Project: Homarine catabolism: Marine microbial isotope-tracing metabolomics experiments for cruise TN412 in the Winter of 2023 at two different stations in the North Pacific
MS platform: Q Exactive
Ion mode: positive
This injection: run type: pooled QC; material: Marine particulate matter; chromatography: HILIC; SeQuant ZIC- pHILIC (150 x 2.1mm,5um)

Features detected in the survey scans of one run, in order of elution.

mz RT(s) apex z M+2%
213.094 643 7.7e4 - -
165.058 643 5.1e4 - -
175.108 643 2.6e4 - -
181.122 643 2.4e4 - -
89.035 643 2.3e4 - -
189.076 644 1.7e5 - -
77.039 644 4.7e4 - -
219.047 644 3.5e4 - -
265.177 644 3.3e4 - -
150.027 646 3.3e4 - -
89.060 646 3.1e4 - -
151.042 647 4.6e4 - -
251.059 647 4.0e4 - -
202.094 647 2.7e4 - -
60.058 649 3.8e4 - -
189.123 649 2.6e4 - -
223.063 650 1.2e5 - -
203.097 650 1.0e5 - -
255.107 650 8.4e4 - -
195.077 650 6.8e4 - -
216.095 650 4.3e4 - -
85.029 650 2.6e4 - -
272.134 651 1.4e5 - -
149.063 652 1.1e5 - -
87.045 652 4.5e4 - -
198.185 652 3.3e4 - -
97.029 652 3.0e4 - -
147.113 652 2.5e4 - -
354.994 652 2.5e4 - -
159.077 653 1.6e5 - -
166.053 653 1.2e5 - -
266.160 653 6.4e4 - -
363.553 653 3.3e4 - -
155.107 654 2.4e4 - -
176.092 655 9.3e4 - -
183.086 655 7.5e4 - -
313.176 657 2.7e4 - -
188.092 659 2.3e4 - -
289.139 660 6.9e4 - -
210.076 660 3.0e4 - -
209.987 660 2.7e4 - -
101.071 660 2.4e4 - -
90.056 661 1.9e5 - -
156.033 662 8.1e4 - -
190.144 662 3.2e4 - -
158.118 662 2.5e4 - -
259.129 663 4.1e4 - -
199.169 663 2.9e4 - -
244.118 663 2.6e4 - -
139.123 663 2.4e4 - -
101.108 667 5.5e4 - -
204.123 667 4.6e4 - -
189.123 667 3.8e4 - -
261.145 667 3.2e4 - -
740.567 668 6.2e4 - -
134.081 668 5.8e4 - -
472.556 669 1.1e5 - -
876.571 669 2.4e4 - -
364.552 670 1.4e5 - -
552.560 670 8.6e4 - -
874.573 670 5.7e4 - -
723.052 671 1.5e5 - -
98.985 671 1.0e5 - -
500.055 671 9.5e4 - -
610.056 671 7.9e4 - -
578.562 671 7.4e4 - -
523.562 671 3.5e4 - -
613.051 671 2.9e4 - -
608.059 672 1.5e5 - -
192.123 672 1.5e5 - -
713.566 672 1.0e5 - -
715.564 672 8.3e4 - -
558.052 672 7.9e4 - -
527.556 672 7.2e4 - -
498.058 672 7.1e4 - -
167.087 672 7.0e4 - -
394.049 672 6.2e4 - -
230.047 672 5.2e4 - -
118.123 672 2.6e4 - -
876.071 673 1.7e5 - -
420.551 673 1.5e5 1 -
167.093 673 6.0e4 - -
164.077 673 5.1e4 - -
821.069 673 4.5e4 - -
168.096 674 8.4e4 - -
737.571 674 5.4e4 - -
122.085 674 5.1e4 - -
447.052 674 2.0e5 - -
656.070 674 1.9e5 - -
714.565 674 1.3e5 - -
104.074 674 1.3e5 - -
162.076 674 1.1e5 - -
341.045 674 9.9e4 - -
554.557 674 9.0e4 - -
449.049 674 6.9e4 - -
191.074 674 6.0e4 - -
666.055 674 5.6e4 - -
601.069 674 5.6e4 - -
659.065 674 4.7e4 - -
738.570 674 4.5e4 - -
